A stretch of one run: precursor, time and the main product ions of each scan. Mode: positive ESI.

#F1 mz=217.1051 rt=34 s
44.977 | 5
97.962 | 4
100.023 | 5
125.072 | 16
133.013 | 5
135.049 | 5
136.066 | 5
136.930 | 9
137.046 | 4
141.033 | 5
141.087 | 4
142.067 | 4
149.074 | 7
151.041 | 5
151.059 | 4
156.004 | 5
161.009 | 5
165.009 | 5
167.966 | 5
168.067 | 5
168.915 | 7
168.970 | 5
170.103 | 4
174.997 | 5
185.087 | 6
195.919 | 5
213.953 | 5
217.106 | 100

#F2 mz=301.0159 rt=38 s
107.059 | 10
108.067 | 30
158.072 | 4
159.079 | 7
168.057 | 5
169.065 | 6
170.071 | 4
185.082 | 57
186.090 | 100
186.967 | 4
187.093 | 15
204.034 | 13
206.029 | 4
219.041 | 9
221.058 | 48
222.061 | 7
223.056 | 18

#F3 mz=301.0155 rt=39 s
107.060 | 11
108.067 | 23
168.054 | 6
169.065 | 7
170.071 | 10
180.032 | 5
185.082 | 44
186.090 | 100
187.095 | 12
204.032 | 17
206.028 | 4
219.045 | 7
221.059 | 63
222.062 | 9
223.056 | 16
234.986 | 5

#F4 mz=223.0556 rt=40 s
91.049 | 12
96.935 | 10
107.060 | 38
108.067 | 64
109.076 | 18
113.964 | 10
118.044 | 11
119.875 | 10
120.080 | 20
122.948 | 10
132.036 | 10
133.043 | 11
136.036 | 10
136.933 | 17
149.103 | 10
158.078 | 10
159.080 | 33
160.083 | 20
170.068 | 18
171.072 | 11
171.106 | 10
171.965 | 10
176.974 | 10
185.081 | 100
186.090 | 96
187.090 | 18
221.055 | 30
223.059 | 31

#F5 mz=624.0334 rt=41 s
477.990 | 7
540.006 | 17
558.016 | 5
622.029 | 100

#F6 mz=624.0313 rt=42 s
477.988 | 7
540.005 | 15
622.029 | 100

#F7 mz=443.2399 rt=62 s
120.075 | 8
137.125 | 7
143.071 | 7
144.078 | 8
146.059 | 16
159.089 | 15
160.976 | 7
161.080 | 8
164.988 | 7
169.127 | 7
173.957 | 8
184.108 | 7
186.968 | 7
188.023 | 7
188.069 | 100
189.073 | 25
195.026 | 7
197.145 | 8
204.008 | 7
205.098 | 21
206.114 | 7
239.144 | 10
263.057 | 7
275.995 | 7
309.054 | 7
323.827 | 8
346.987 | 8
404.187 | 7

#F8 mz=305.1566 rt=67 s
97.972 | 9
113.015 | 10
114.041 | 9
120.066 | 9
121.062 | 9
130.051 | 17
131.049 | 9
131.090 | 9
131.993 | 9
136.066 | 8
140.823 | 9
142.034 | 14
144.006 | 11
155.087 | 10
157.103 | 9
159.088 | 9
162.022 | 19
171.116 | 16
173.095 | 9
178.069 | 9
179.054 | 19
183.922 | 9
206.020 | 9
216.031 | 9
245.137 | 9
257.065 | 9
264.018 | 9
305.157 | 100

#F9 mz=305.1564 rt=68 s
46.977 | 6
88.959 | 7
94.076 | 7
102.053 | 5
113.068 | 6
116.014 | 14
120.077 | 6
132.077 | 6
136.051 | 8
141.068 | 6
142.033 | 15
144.012 | 6
145.063 | 6
145.100 | 6
148.059 | 5
160.075 | 6
161.130 | 5
162.016 | 6
169.052 | 6
171.871 | 6
172.087 | 7
179.049 | 10
186.090 | 8
235.016 | 7
258.080 | 6
261.920 | 6
303.239 | 6
305.156 | 100

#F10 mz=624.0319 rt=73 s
477.989 | 6
540.006 | 16
558.014 | 5
622.029 | 100

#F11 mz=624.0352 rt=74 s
477.990 | 6
540.005 | 12
558.016 | 6
622.029 | 100

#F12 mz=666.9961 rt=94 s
125.992 | 6
145.051 | 20
163.056 | 5
166.065 | 6
272.059 | 7
288.001 | 5
314.907 | 5
330.937 | 6
350.056 | 5
379.026 | 5
380.960 | 6
395.959 | 6
396.728 | 6
408.851 | 6
415.959 | 7
438.448 | 6
451.091 | 5
461.668 | 5
475.350 | 7
499.023 | 7
540.020 | 10
541.057 | 5
541.094 | 5
617.738 | 5
622.031 | 100
622.162 | 10
623.030 | 9
627.265 | 5

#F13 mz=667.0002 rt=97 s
145.047 | 15
163.058 | 10
164.065 | 6
209.047 | 7
226.991 | 8
254.938 | 8
267.931 | 7
288.068 | 7
308.946 | 7
357.207 | 7
360.260 | 8
373.413 | 9
413.973 | 7
421.088 | 7
425.931 | 9
428.055 | 7
440.686 | 6
475.989 | 9
503.259 | 10
510.235 | 8
540.010 | 9
540.078 | 8
558.016 | 6
560.007 | 7
580.234 | 7
622.029 | 100
622.121 | 7
623.024 | 10

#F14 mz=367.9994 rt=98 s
109.962 | 10
145.018 | 59
152.064 | 11
163.027 | 26
165.034 | 10
180.992 | 10
189.044 | 45
190.073 | 10
197.134 | 11
200.925 | 12
205.088 | 12
207.052 | 28
208.062 | 17
225.053 | 10
232.886 | 10
233.067 | 69
251.076 | 40
253.882 | 10
260.081 | 12
261.068 | 11
277.099 | 94
278.100 | 25
282.111 | 10
285.950 | 11
308.841 | 10
314.843 | 10
321.120 | 100
322.125 | 24

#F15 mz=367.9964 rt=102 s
109.096 | 13
129.122 | 25
137.060 | 12
145.018 | 55
155.025 | 12
163.027 | 26
169.104 | 16
179.037 | 13
189.042 | 36
191.990 | 12
200.995 | 12
207.055 | 29
209.075 | 14
225.075 | 12
228.971 | 13
233.068 | 100
233.107 | 18
238.023 | 11
240.146 | 12
251.083 | 64
251.116 | 12
252.085 | 12
259.088 | 15
277.090 | 73
321.121 | 93
322.122 | 29
342.911 | 12
344.171 | 13

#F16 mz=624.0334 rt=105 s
477.990 | 6
540.005 | 13
558.016 | 5
622.029 | 100

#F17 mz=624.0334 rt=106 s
477.989 | 6
540.006 | 12
558.015 | 4
622.029 | 100

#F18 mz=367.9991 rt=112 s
77.901 | 8
95.087 | 9
100.994 | 9
102.054 | 10
145.017 | 15
156.929 | 8
163.027 | 17
173.094 | 10
189.043 | 46
201.091 | 8
207.053 | 21
225.039 | 8
233.069 | 71
234.074 | 9
251.078 | 33
257.834 | 8
260.086 | 8
271.908 | 12
277.094 | 66
277.748 | 8
278.099 | 9
280.098 | 11
291.866 | 8
295.142 | 8
313.849 | 8
321.121 | 100
322.123 | 17
349.223 | 9

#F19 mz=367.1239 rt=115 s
99.979 | 9
100.987 | 20
145.015 | 24
158.995 | 9
163.029 | 37
181.038 | 9
189.043 | 46
190.050 | 13
193.931 | 8
207.054 | 16
210.126 | 8
224.881 | 8
225.064 | 8
231.901 | 9
232.980 | 8
233.068 | 91
249.163 | 9
251.079 | 18
259.086 | 10
277.096 | 100
278.103 | 9
279.101 | 12
288.833 | 9
302.129 | 8
321.122 | 76
321.317 | 11
322.114 | 12
352.888 | 9

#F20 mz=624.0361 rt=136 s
477.988 | 6
540.006 | 14
558.017 | 5
622.030 | 100

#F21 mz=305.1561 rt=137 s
102.055 | 10
129.099 | 9
135.117 | 10
136.061 | 9
144.040 | 9
166.101 | 8
171.116 | 11
173.006 | 8
173.130 | 7
173.862 | 8
184.113 | 9
190.869 | 10
196.111 | 8
196.986 | 8
200.120 | 8
201.148 | 10
204.053 | 8
216.958 | 9
217.910 | 8
231.236 | 9
235.859 | 8
240.948 | 11
256.941 | 8
278.839 | 9
279.227 | 8
280.022 | 7
285.223 | 8
305.158 | 100

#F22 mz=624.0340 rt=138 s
475.991 | 4
477.989 | 5
540.005 | 14
558.015 | 5
622.029 | 100

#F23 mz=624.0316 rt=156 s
475.993 | 4
477.988 | 6
540.004 | 13
558.015 | 5
622.028 | 100

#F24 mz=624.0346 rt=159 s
477.989 | 5
540.006 | 12
558.017 | 4
622.029 | 100

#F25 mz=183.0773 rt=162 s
95.028 | 12
97.967 | 20
98.974 | 14
100.991 | 39
103.896 | 9
104.979 | 11
115.006 | 19
115.058 | 16
116.984 | 14
117.978 | 10
124.990 | 16
126.043 | 24
126.976 | 11
133.015 | 13
135.049 | 11
139.051 | 39
143.001 | 28
145.016 | 100
145.938 | 10
148.015 | 11
149.015 | 11
157.961 | 10
160.054 | 10
161.008 | 16
161.063 | 34
162.068 | 12
163.028 | 44
181.038 | 14

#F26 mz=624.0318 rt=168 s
393.970 | 5
477.988 | 6
540.004 | 14
558.015 | 5
622.028 | 100

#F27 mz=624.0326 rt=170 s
477.989 | 6
540.004 | 14
558.015 | 5
622.027 | 100

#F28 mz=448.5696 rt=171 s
116.070 | 89
129.102 | 68
130.088 | 30
130.112 | 20
132.084 | 16
143.081 | 44
143.116 | 33
153.102 | 25
155.115 | 17
159.076 | 17
161.091 | 71
167.082 | 22
185.093 | 41
189.088 | 36
195.114 | 27
209.095 | 17
213.088 | 100
225.126 | 16
226.154 | 81
227.156 | 28
252.104 | 16
269.139 | 23
284.123 | 48
286.146 | 22
297.154 | 23
325.219 | 22
355.197 | 16
397.223 | 17

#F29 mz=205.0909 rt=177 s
100.990 | 42
104.032 | 11
107.939 | 13
113.034 | 18
126.044 | 28
131.004 | 11
133.013 | 18
139.049 | 27
142.997 | 22
145.016 | 100
146.022 | 12
148.055 | 17
149.035 | 9
150.051 | 10
152.056 | 10
159.032 | 17
161.011 | 12
161.066 | 45
163.028 | 55
168.007 | 11
171.033 | 11
174.073 | 10
181.040 | 13
181.073 | 10
183.077 | 27
185.088 | 12
189.046 | 46
205.091 | 12

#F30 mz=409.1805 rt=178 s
100.969 | 10
103.057 | 11
107.852 | 11
120.080 | 15
127.092 | 12
129.102 | 33
139.081 | 11
156.071 | 18
169.131 | 14
180.114 | 11
181.097 | 11
197.126 | 32
206.126 | 13
218.098 | 12
224.917 | 11
243.190 | 11
255.106 | 12
260.057 | 13
267.167 | 11
287.067 | 14
325.191 | 11
331.226 | 12
341.183 | 11
341.228 | 13
351.266 | 12
362.720 | 11
366.132 | 11
409.182 | 100

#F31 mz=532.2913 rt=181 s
97.075 | 16
104.048 | 19
116.070 | 28
129.102 | 22
130.084 | 17
133.061 | 15
146.064 | 17
157.130 | 26
158.092 | 49
175.120 | 45
176.113 | 22
185.127 | 23
223.186 | 19
226.132 | 15
229.135 | 27
229.176 | 25
274.139 | 16
281.170 | 16
287.145 | 29
288.147 | 20
297.181 | 18
326.159 | 16
342.217 | 28
359.244 | 21
404.650 | 16
445.104 | 16
512.272 | 16
532.293 | 100

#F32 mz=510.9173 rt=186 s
101.067 | 19
110.070 | 60
130.098 | 23
136.075 | 100
155.084 | 38
157.097 | 20
173.093 | 38
175.117 | 24
181.107 | 46
185.088 | 21
201.091 | 25
209.105 | 39
248.116 | 21
258.106 | 28
266.124 | 26
269.128 | 28
287.130 | 31
304.158 | 38
337.188 | 34
370.184 | 21
385.221 | 19
394.182 | 19
408.231 | 20
417.238 | 20
421.186 | 29
488.283 | 60
493.249 | 21
495.209 | 31

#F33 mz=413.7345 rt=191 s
115.086 | 14
129.103 | 100
131.061 | 17
156.079 | 15
169.102 | 15
185.095 | 15
195.066 | 16
195.088 | 16
197.114 | 16
198.101 | 14
198.134 | 21
199.107 | 19
209.100 | 31
211.142 | 19
212.102 | 14
219.128 | 14
227.102 | 24
240.138 | 21
242.120 | 56
267.177 | 15
270.809 | 18
275.111 | 16
277.162 | 17
309.203 | 15
326.174 | 15
327.201 | 36
378.227 | 15
379.008 | 16

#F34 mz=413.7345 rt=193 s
99.945 | 12
101.073 | 11
109.061 | 11
120.081 | 13
129.101 | 12
133.085 | 100
141.099 | 18
141.965 | 10
167.088 | 13
169.100 | 17
173.128 | 12
177.109 | 38
184.077 | 21
199.104 | 34
219.141 | 11
221.134 | 13
222.116 | 14
224.106 | 25
225.106 | 17
227.105 | 26
242.110 | 32
276.150 | 11
295.192 | 11
301.181 | 10
324.148 | 14
333.172 | 13
340.172 | 12
393.706 | 10

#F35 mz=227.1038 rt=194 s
95.027 | 19
100.990 | 42
104.032 | 18
109.096 | 18
117.038 | 24
118.998 | 25
126.043 | 28
138.044 | 22
139.050 | 69
145.017 | 86
146.017 | 28
148.058 | 19
161.013 | 25
161.065 | 92
163.028 | 98
171.072 | 17
174.077 | 18
181.035 | 43
181.108 | 23
183.080 | 50
187.025 | 40
189.043 | 100
193.080 | 18
196.086 | 18
205.091 | 73
207.053 | 78
215.046 | 29
227.106 | 28

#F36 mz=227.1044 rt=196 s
95.020 | 12
96.957 | 14
100.990 | 45
101.014 | 12
113.043 | 12
118.998 | 19
124.993 | 17
126.043 | 28
139.051 | 27
145.018 | 92
146.016 | 16
160.055 | 20
160.860 | 13
161.065 | 57
162.065 | 19
163.027 | 61
163.939 | 13
171.031 | 13
177.047 | 17
181.042 | 44
183.079 | 18
189.040 | 100
190.054 | 16
195.043 | 17
205.040 | 15
205.090 | 24
207.056 | 56
227.102 | 29

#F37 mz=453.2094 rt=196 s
102.060 | 5
104.892 | 5
110.071 | 18
113.073 | 5
114.049 | 5
129.102 | 17
130.047 | 5
130.068 | 5
131.078 | 5
155.082 | 8
186.090 | 5
191.107 | 5
234.129 | 5
258.096 | 5
283.040 | 5
309.911 | 5
319.185 | 5
320.174 | 5
323.172 | 6
331.212 | 6
341.232 | 6
344.806 | 5
351.672 | 6
354.702 | 5
390.741 | 6
400.129 | 5
405.851 | 5
453.207 | 100

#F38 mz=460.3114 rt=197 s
110.072 | 39
116.070 | 24
127.049 | 43
129.101 | 100
130.101 | 26
133.087 | 47
143.122 | 33
156.073 | 82
156.119 | 20
159.079 | 26
165.064 | 21
171.081 | 25
173.053 | 39
183.114 | 19
185.095 | 31
187.075 | 20
195.080 | 26
203.118 | 32
213.085 | 60
226.156 | 68
228.174 | 21
229.080 | 23
231.109 | 19
250.086 | 20
258.140 | 32
340.219 | 28
415.247 | 60
453.793 | 18

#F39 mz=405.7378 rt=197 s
78.101 | 22
99.051 | 26
110.061 | 20
120.077 | 28
129.102 | 100
130.085 | 34
141.062 | 18
155.081 | 68
157.111 | 25
157.133 | 31
169.099 | 31
172.111 | 20
198.122 | 28
199.109 | 91
204.062 | 22
209.086 | 44
226.116 | 77
226.155 | 30
227.105 | 23
266.161 | 23
311.208 | 38
336.223 | 19
337.213 | 26
339.205 | 40
341.238 | 33
352.127 | 19
364.001 | 19
400.232 | 20

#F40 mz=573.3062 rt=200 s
115.086 | 33
127.087 | 34
129.104 | 46
132.101 | 62
145.095 | 68
153.101 | 51
155.080 | 46
159.075 | 31
171.112 | 63
173.093 | 30
180.113 | 46
199.107 | 100
203.139 | 74
217.075 | 30
226.123 | 38
227.102 | 58
240.137 | 53
252.140 | 31
325.187 | 44
328.154 | 49
343.171 | 39
356.149 | 63
357.192 | 34
421.715 | 36
429.202 | 34
457.191 | 35
487.283 | 39
499.235 | 48

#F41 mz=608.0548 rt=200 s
100.077 | 21
110.068 | 78
120.080 | 43
121.083 | 20
129.102 | 100
136.075 | 18
145.097 | 20
155.082 | 22
171.113 | 26
181.106 | 33
187.073 | 37
194.089 | 20
199.109 | 20
201.123 | 23
216.139 | 19
226.121 | 22
227.098 | 40
248.149 | 18
251.104 | 20
254.154 | 24
255.170 | 24
276.166 | 21
284.106 | 19
316.102 | 18
365.208 | 20
370.692 | 22
401.177 | 19
506.185 | 20

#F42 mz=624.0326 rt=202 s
475.993 | 4
477.987 | 8
540.004 | 15
558.017 | 6
622.028 | 100

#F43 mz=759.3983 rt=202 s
110.076 | 21
141.104 | 44
169.099 | 100
186.121 | 36
197.128 | 37
199.105 | 28
240.137 | 36
242.149 | 43
268.165 | 89
283.174 | 26
311.173 | 32
311.211 | 43
312.176 | 23
339.203 | 65
340.204 | 32
350.171 | 72
351.167 | 29
382.237 | 62
410.240 | 97
411.237 | 38
427.722 | 21
479.298 | 25
594.266 | 24
601.323 | 22
695.960 | 36
737.952 | 21
740.020 | 26
759.397 | 89

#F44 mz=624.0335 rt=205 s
393.969 | 4
455.987 | 5
475.993 | 5
477.989 | 7
540.006 | 14
558.019 | 5
622.028 | 100

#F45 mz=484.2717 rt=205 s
110.072 | 4
129.101 | 11
136.075 | 5
192.076 | 4
481.262 | 100
482.265 | 44
484.266 | 6

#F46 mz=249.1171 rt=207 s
100.989 | 20
111.007 | 12
115.960 | 11
125.993 | 12
126.043 | 14
139.004 | 25
139.053 | 21
144.977 | 11
145.017 | 100
148.049 | 21
152.055 | 11
161.064 | 47
163.028 | 45
176.980 | 12
177.047 | 15
183.079 | 56
184.078 | 12
189.043 | 84
203.926 | 15
205.035 | 12
205.092 | 26
207.051 | 33
225.061 | 16
227.105 | 39
228.108 | 14
231.073 | 11
233.069 | 64
235.087 | 12

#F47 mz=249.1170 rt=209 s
100.990 | 29
111.008 | 11
113.964 | 12
115.958 | 10
126.045 | 8
130.088 | 8
133.976 | 10
139.003 | 9
139.049 | 27
143.002 | 9
145.017 | 58
157.052 | 8
161.064 | 44
163.028 | 33
181.039 | 14
183.076 | 29
187.027 | 12
189.043 | 100
196.081 | 12
205.092 | 45
206.089 | 8
207.051 | 44
208.055 | 10
215.052 | 9
227.103 | 38
233.071 | 28
234.068 | 13
249.117 | 29

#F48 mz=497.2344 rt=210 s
71.074 | 4
102.054 | 4
120.084 | 8
126.052 | 7
128.105 | 4
129.101 | 8
133.059 | 4
136.098 | 4
137.097 | 4
155.082 | 6
169.144 | 4
171.111 | 5
173.055 | 4
173.128 | 6
200.068 | 4
214.057 | 4
221.138 | 5
248.169 | 5
252.092 | 4
260.080 | 4
270.163 | 6
295.118 | 4
358.990 | 5
359.095 | 4
390.729 | 4
453.193 | 4
467.199 | 4
497.236 | 100

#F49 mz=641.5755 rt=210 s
129.102 | 100
130.103 | 13
171.074 | 11
198.126 | 28
199.110 | 29
209.090 | 12
216.136 | 47
226.119 | 30
227.104 | 31
230.147 | 11
256.165 | 18
257.183 | 10
269.125 | 23
280.130 | 10
297.191 | 40
315.202 | 59
325.146 | 14
326.173 | 12
353.150 | 15
370.168 | 21
481.256 | 10
498.274 | 12
523.277 | 12
575.817 | 10
575.845 | 12
593.340 | 14
593.781 | 13
611.347 | 13

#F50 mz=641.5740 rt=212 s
115.085 | 11
129.102 | 100
130.106 | 11
153.099 | 14
155.082 | 18
183.149 | 10
198.124 | 35
199.106 | 37
216.133 | 48
224.100 | 13
226.119 | 36
227.103 | 34
230.149 | 12
244.160 | 10
256.163 | 20
257.169 | 9
297.197 | 27
315.202 | 50
316.206 | 10
325.185 | 9
352.164 | 10
370.170 | 16
382.202 | 10
480.250 | 9
498.264 | 22
499.258 | 10
540.318 | 12
611.350 | 14

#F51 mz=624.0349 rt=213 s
393.970 | 4
475.992 | 4
477.989 | 6
540.006 | 19
558.017 | 5
622.029 | 100

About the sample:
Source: Homo sapiens
Instrument: maXis
Run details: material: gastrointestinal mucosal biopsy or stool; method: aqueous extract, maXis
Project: Human dataset
Tags: Human, Gastrointestinal tract
